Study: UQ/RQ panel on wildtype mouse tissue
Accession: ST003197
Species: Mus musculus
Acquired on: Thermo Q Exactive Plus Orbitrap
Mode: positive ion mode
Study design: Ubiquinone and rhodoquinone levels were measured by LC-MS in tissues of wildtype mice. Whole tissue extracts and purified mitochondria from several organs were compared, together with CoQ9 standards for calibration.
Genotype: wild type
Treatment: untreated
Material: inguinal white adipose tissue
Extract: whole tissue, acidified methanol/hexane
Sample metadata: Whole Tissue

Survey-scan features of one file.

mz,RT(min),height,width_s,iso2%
605.5,1.73,1.8e4,3,-
606.5,1.74,8.8e3,1,-
642.5,1.75,8.8e3,4,-
627.5,1.76,2.9e4,7,-
606.5,1.76,8.8e3,1,-
642.5,1.76,9.2e3,2,-
605.5,1.78,1.8e4,1,-
605.5,1.78,2.0e4,2,-
603.5,1.78,1.3e4,1,-
818.6,1.79,9.7e3,1,-
815.7,1.80,1.6e4,5,-
603.5,1.80,1.4e4,1,-
834.6,1.81,1.3e4,7,-
603.5,1.81,1.5e4,1,-
606.6,1.81,9.4e3,2,-
836.5,1.82,1.5e4,5,-
605.5,1.83,1.7e4,1,-
605.5,1.86,1.8e4,1,-
605.5,1.88,1.9e4,3,-
603.5,1.88,1.4e4,2,-
836.5,1.90,1.4e4,19,-
816.7,1.91,9.1e3,1,-
628.5,1.92,1.2e4,21,-
603.5,1.92,1.2e4,2,-
766.6,1.93,1.6e4,68,-
834.6,1.94,1.4e4,52,-
818.6,1.97,1.1e4,12,-
606.6,1.98,9.0e3,3,-
603.5,1.98,1.3e4,3,-
605.5,1.99,2.0e4,1,-
663.5,2.00,3.1e4,11,-
603.5,2.00,1.3e4,1,-
605.5,2.01,1.6e4,1,-
761.6,2.01,2.8e4,1,-
605.5,2.01,1.8e4,2,-
833.2,2.01,1.1e4,89,-
603.5,2.02,1.3e4,1,-
641.4,2.02,9.6e3,1,-
787.6,2.03,9.3e3,13,-
605.5,2.05,1.9e4,1,-
603.5,2.05,1.2e4,1,-
761.6,2.05,2.7e4,3,-
620.4,2.05,1.5e4,19,-
603.5,2.07,1.4e4,2,-
818.6,2.07,1.0e4,12,-
644.5,2.08,9.5e3,8,-
634.5,2.09,1.2e4,27,-
816.7,2.09,9.0e3,2,-
605.5,2.09,1.8e4,2,-
620.4,2.10,1.4e4,14,-
789.6,2.10,1.2e4,3,-
603.5,2.10,1.4e4,2,-
815.7,2.11,1.7e4,23,-
788.6,2.11,1.7e4,6,-
605.5,2.11,1.7e4,1,-
603.5,2.11,1.5e4,3,-
605.5,2.13,1.6e4,1,-
606.6,2.14,1.0e4,2,-
816.7,2.14,1.1e4,3,-
663.5,2.15,2.9e4,5,-
605.5,2.16,1.9e4,1,-
603.5,2.16,1.3e4,1,-
611.2,2.16,9.2e3,11,-
761.6,2.17,2.9e4,5,-
605.5,2.18,1.8e4,1,-
605.5,2.19,1.7e4,1,-
603.5,2.21,1.3e4,1,-
818.6,2.21,1.0e4,25,-
836.5,2.22,1.3e4,3,-
603.5,2.23,1.0e4,1,-
605.5,2.23,1.7e4,2,-
628.5,2.25,1.1e4,3,-
605.5,2.26,1.7e4,1,-
603.5,2.26,1.6e4,2,-
605.5,2.27,1.9e4,1,-
603.5,2.28,1.5e4,2,-
606.6,2.28,9.2e3,1,-
761.6,2.29,2.9e4,2,-
836.5,2.30,1.6e4,3,-
836.5,2.32,1.3e4,3,-
603.5,2.32,1.1e4,1,-
611.2,2.33,9.4e3,7,-
605.5,2.34,1.8e4,1,-
759.2,2.35,1.4e4,123,-
627.5,2.35,2.5e4,69,-
603.5,2.38,1.3e4,3,-
603.5,2.39,1.3e4,2,-
836.5,2.40,1.4e4,3,-
605.5,2.40,1.8e4,2,-
605.5,2.42,1.6e4,1,-
815.7,2.42,1.5e4,6,-
761.6,2.43,2.8e4,3,-
605.5,2.43,1.8e4,1,-
605.5,2.44,1.8e4,1,-
603.5,2.44,1.4e4,3,-
836.5,2.45,1.6e4,3,-
815.7,2.45,1.7e4,10,-
610.2,2.45,1.4e4,11,-
761.6,2.45,2.7e4,8,-
605.5,2.45,1.7e4,0,-
605.5,2.46,2.0e4,1,-
836.5,2.49,1.5e4,2,-
603.5,2.49,1.2e4,3,-
605.5,2.49,1.7e4,2,-
836.5,2.50,1.3e4,1,-
628.5,2.50,1.3e4,46,-
605.5,2.51,1.7e4,1,-
603.5,2.52,1.2e4,1,-
787.6,2.52,8.9e3,16,-
605.5,2.52,1.7e4,1,-
605.5,2.53,1.6e4,2,-
603.5,2.55,1.4e4,2,-
686.2,2.55,1.4e4,142,-
605.5,2.56,1.8e4,1,-
836.5,2.58,1.4e4,4,-
603.5,2.59,1.2e4,3,-
610.2,2.60,1.4e4,5,-
603.5,2.61,1.2e4,1,-
789.6,2.61,1.1e4,19,-
605.5,2.61,1.9e4,2,-
815.7,2.61,1.6e4,3,-
619.5,2.62,9.4e3,3,-
663.5,2.62,3.0e4,6,-
872.7,2.63,1.1e4,21,-
603.5,2.63,1.4e4,2,-
818.6,2.63,1.1e4,1,-
605.5,2.64,1.9e4,3,-
603.5,2.64,1.5e4,2,-
766.6,2.65,1.6e4,30,-
610.2,2.67,1.6e4,41,-
605.5,2.67,1.7e4,1,-
603.5,2.67,9.7e3,1,-
761.6,2.68,3.0e4,16,-
836.5,2.68,1.5e4,9,-
818.6,2.69,1.0e4,8,-
605.5,2.69,1.9e4,1,-
603.5,2.70,1.4e4,1,-
605.5,2.70,1.8e4,1,-
603.5,2.71,1.3e4,1,-
605.5,2.72,1.8e4,2,-
788.6,2.74,2.2e4,84,-
603.5,2.74,1.3e4,1,-
758.6,2.74,1.3e4,24,-
603.5,2.75,1.3e4,1,-
605.5,2.75,1.7e4,1,-
836.5,2.75,1.3e4,4,-
605.6,2.77,1.7e4,1,-
620.4,2.77,1.5e4,69,-
605.5,2.79,1.9e4,1,-
605.5,2.80,2.0e4,1,-
603.5,2.80,1.5e4,3,-
680.5,2.80,1.0e4,3,-
605.5,2.81,2.0e4,1,-
818.6,2.82,1.2e4,3,-
605.5,2.83,2.0e4,1,-
758.2,2.84,1.8e4,100,-
672.5,2.84,9.3e3,13,-
605.5,2.86,1.7e4,1,-
815.7,2.86,1.7e4,17,-
818.6,2.86,9.5e3,2,-
605.5,2.88,1.7e4,1,-
761.6,2.88,2.8e4,27,-
603.5,2.88,1.4e4,3,-
605.5,2.89,1.7e4,1,-
663.5,2.90,3.0e4,3,-
605.5,2.91,1.7e4,2,-
603.5,2.92,1.3e4,1,-
605.6,2.93,1.8e4,2,-
603.5,2.93,8.9e3,1,-
603.5,2.94,1.1e4,1,-
815.7,2.95,1.5e4,3,-
605.5,2.95,1.8e4,1,-
818.6,2.95,1.1e4,49,-
605.5,2.97,1.7e4,1,-
603.5,2.97,1.5e4,2,-
603.5,2.99,1.5e4,1,-
603.5,3.06,1.3e4,6,-
605.5,3.07,1.8e4,12,-
603.5,3.12,9.9e3,2,-
815.7,3.13,1.6e4,44,-
758.6,3.22,1.2e4,20,-
605.5,3.23,1.7e4,4,-
605.5,3.32,1.9e4,8,-
603.5,3.33,1.5e4,18,-
836.5,3.37,1.3e4,22,-
610.2,3.45,1.3e4,53,-
603.5,3.49,1.2e4,4,-
605.5,3.52,1.7e4,8,19
761.6,3.57,2.8e4,4,-
603.5,3.64,1.3e4,7,-
605.5,3.65,1.7e4,2,-
603.5,3.76,1.3e4,3,-
818.6,3.79,1.0e4,4,-
816.7,3.79,8.8e3,6,-
603.5,3.86,1.5e4,6,-
628.5,3.86,1.2e4,51,-
641.4,3.86,1.1e4,4,-
818.6,3.88,1.5e4,5,-
605.5,3.89,3.3e4,8,-
816.7,3.89,1.2e4,6,-
627.5,3.90,2.7e4,55,-
834.6,3.90,1.6e4,8,-
644.5,3.93,2.0e4,9,-
846.6,3.93,1.5e4,14,-
818.6,3.93,1.5e4,3,-
838.6,3.94,1.4e4,19,-
787.6,3.95,1.5e4,12,-
928.8,3.95,1.0e4,6,-
791.6,3.96,4.5e4,26,-
627.5,3.96,2.7e4,8,-
813.7,3.96,1.6e4,19,-
680.5,3.96,1.5e4,7,-
815.7,3.97,3.1e4,17,-
610.6,3.98,1.6e4,4,-
730.6,3.98,1.6e4,6,-
766.5,3.99,3.5e4,10,-
758.6,3.99,2.6e4,10,-
619.4,3.99,1.0e4,4,-
786.6,4.00,4.0e4,20,-
605.6,4.00,3.4e4,12,-
663.5,4.01,4.6e4,14,-
834.6,4.01,2.7e4,10,-
692.5,4.01,1.8e4,9,-
873.7,4.01,1.8e4,12,-
721.5,4.01,1.4e4,6,-
612.5,4.01,1.2e4,5,-
674.5,4.01,9.5e3,3,-
759.6,4.02,1.3e4,9,-
656.5,4.02,1.3e4,5,-
689.5,4.02,1.2e4,6,-
914.8,4.03,9.0e3,9,-
840.6,4.04,3.5e4,14,-
810.6,4.04,2.9e4,22,-
872.7,4.04,2.7e4,14,-
762.6,4.04,2.1e4,5,-
768.6,4.04,1.7e4,18,-
630.6,4.04,1.6e4,6,-
611.6,4.04,1.5e4,6,-
834.4,4.04,1.2e4,7,-
647.5,4.04,1.2e4,2,-
815.5,4.04,1.0e4,14,-
729.5,4.04,9.4e3,5,-
644.5,4.05,4.1e4,6,-
688.5,4.05,3.5e4,6,-
796.5,4.05,1.2e4,9,-
608.5,4.05,1.1e4,4,-
606.6,4.05,1.0e4,4,-
766.5,4.06,4.0e4,16,-
658.5,4.06,3.1e4,7,-
700.6,4.06,1.9e4,6,-
776.6,4.06,1.7e4,12,-
731.6,4.06,1.3e4,5,-
846.6,4.06,1.2e4,4,-
703.5,4.07,1.8e4,10,-
714.5,4.07,1.3e4,5,-
650.5,4.07,1.2e4,6,-
938.5,4.07,1.1e4,6,-
685.4,4.08,4.2e4,7,-
656.5,4.08,2.4e4,4,-
611.2,4.08,1.5e4,4,-
719.5,4.08,9.8e3,7,-
613.1,4.08,9.4e3,4,-
693.5,4.09,2.7e4,8,-
732.6,4.09,2.7e4,11,-
758.6,4.09,2.6e4,8,-
833.4,4.09,2.3e4,8,-
767.5,4.09,2.2e4,23,-
661.5,4.09,2.1e4,7,-
604.4,4.09,1.6e4,7,-
687.5,4.09,1.5e4,9,-
820.5,4.09,1.3e4,7,-
691.5,4.09,1.1e4,7,-
600.5,4.10,4.2e4,9,-
817.5,4.10,3.9e4,8,-
665.5,4.10,3.9e4,9,-
731.6,4.10,2.0e4,5,-
908.5,4.10,1.5e4,7,-
617.5,4.10,1.4e4,6,-
602.4,4.11,1.9e4,2,-
657.5,4.11,1.6e4,6,-
638.6,4.11,1.3e4,5,-
648.4,4.12,4.7e4,3,-
735.6,4.12,4.2e4,14,-
612.5,4.12,4.0e4,9,-
658.5,4.12,3.9e4,12,-
604.0,4.12,3.8e4,4,-
700.6,4.12,3.4e4,4,-
676.4,4.12,2.7e4,3,-
775.6,4.12,1.7e4,6,-
762.6,4.12,1.5e4,5,-
778.2,4.12,1.5e4,3,-
709.0,4.12,1.0e4,11,-
611.5,4.12,1.0e4,10,-
730.6,4.13,4.2e4,19,-
643.5,4.13,2.2e4,7,-
696.5,4.13,2.0e4,12,-
605.4,4.13,1.9e4,9,-
607.5,4.13,1.4e4,11,-
726.6,4.13,1.3e4,7,-
715.5,4.13,1.3e4,7,-
754.5,4.13,1.3e4,10,-
686.5,4.14,4.7e4,7,-
600.5,4.14,3.5e4,2,-
656.5,4.14,3.4e4,4,-
630.6,4.14,2.7e4,20,-
897.7,4.14,1.9e4,9,-
811.6,4.14,1.6e4,31,-
738.6,4.14,1.4e4,9,-
939.6,4.14,1.4e4,12,-
602.5,4.14,1.1e4,9,-
636.0,4.15,2.7e4,10,-
608.5,4.15,2.0e4,6,-
605.4,4.15,1.5e4,11,-
738.5,4.15,1.5e4,15,-
724.5,4.15,1.4e4,15,-
795.5,4.15,1.4e4,10,-
852.6,4.15,1.3e4,6,-
650.5,4.15,1.2e4,6,-
625.4,4.16,4.4e4,2,-
635.5,4.16,4.3e4,15,-
870.6,4.16,3.6e4,4,-
694.0,4.16,3.3e4,12,-
732.6,4.16,3.3e4,6,-
878.5,4.16,2.7e4,10,-
774.6,4.16,2.7e4,21,-
714.5,4.16,2.2e4,6,-
911.7,4.16,2.2e4,4,-
652.5,4.16,2.0e4,7,-
743.6,4.16,1.8e4,9,-
679.0,4.16,1.4e4,12,-
624.5,4.16,1.4e4,10,-
651.5,4.16,9.3e3,6,-
780.6,4.17,4.4e4,14,-
723.0,4.17,3.2e4,12,-
702.5,4.17,3.2e4,9,-
707.5,4.17,3.2e4,12,-
665.0,4.17,2.7e4,13,-
818.6,4.17,1.8e4,22,-
771.6,4.17,1.5e4,6,-
798.6,4.17,1.5e4,13,-
795.6,4.17,1.2e4,25,-
938.7,4.17,1.1e4,6,-
824.6,4.17,1.1e4,7,-
877.7,4.17,1.0e4,5,-
927.7,4.17,9.1e3,4,-
600.5,4.18,3.8e4,4,-
693.5,4.18,3.7e4,6,-
906.6,4.18,3.7e4,9,-
751.6,4.18,3.5e4,13,-
752.1,4.18,3.1e4,12,-
731.6,4.18,2.7e4,2,-
659.5,4.18,2.6e4,6,-
613.5,4.18,1.6e4,10,-
712.5,4.18,1.3e4,7,-
868.1,4.18,1.2e4,18,-
825.6,4.18,1.0e4,7,-
700.6,4.19,4.6e4,6,-
809.6,4.19,3.2e4,16,-
810.1,4.19,2.4e4,13,-
670.5,4.19,2.3e4,15,-
881.3,4.19,2.3e4,8,-
608.5,4.19,2.0e4,4,-
721.5,4.19,1.7e4,12,-
940.7,4.19,9.4e3,5,-
606.5,4.20,3.8e4,11,-
794.6,4.20,3.6e4,12,-
657.5,4.20,3.1e4,6,-
728.6,4.20,2.9e4,18,-
781.1,4.20,2.6e4,14,-
758.6,4.20,2.4e4,10,-
607.0,4.20,2.2e4,10,-
743.6,4.20,2.1e4,10,-
781.6,4.20,2.0e4,17,-
854.6,4.20,1.7e4,18,-
726.6,4.20,1.7e4,6,-
708.0,4.20,1.4e4,12,-
955.5,4.20,9.4e3,6,-
711.6,4.20,8.8e3,10,-
612.5,4.21,4.7e4,11,-
649.0,4.21,4.0e4,12,-
620.0,4.21,3.5e4,12,-
640.5,4.21,3.0e4,11,-
731.6,4.21,2.7e4,3,-
841.7,4.21,2.2e4,7,-
782.6,4.21,1.9e4,30,-
646.5,4.21,1.8e4,12,-
839.1,4.21,1.8e4,13,-
820.6,4.21,1.7e4,15,-
737.0,4.21,1.7e4,12,-
797.6,4.21,1.7e4,15,-
930.7,4.21,1.4e4,15,-
635.0,4.21,1.2e4,14,-
897.2,4.21,1.1e4,9,-
986.7,4.21,9.3e3,3,-
753.6,4.21,8.9e3,6,-
612.6,4.22,4.9e4,6,-
773.4,4.22,3.6e4,23,-
600.5,4.22,3.5e4,7,-
823.6,4.22,2.8e4,10,-
684.6,4.22,2.3e4,10,-
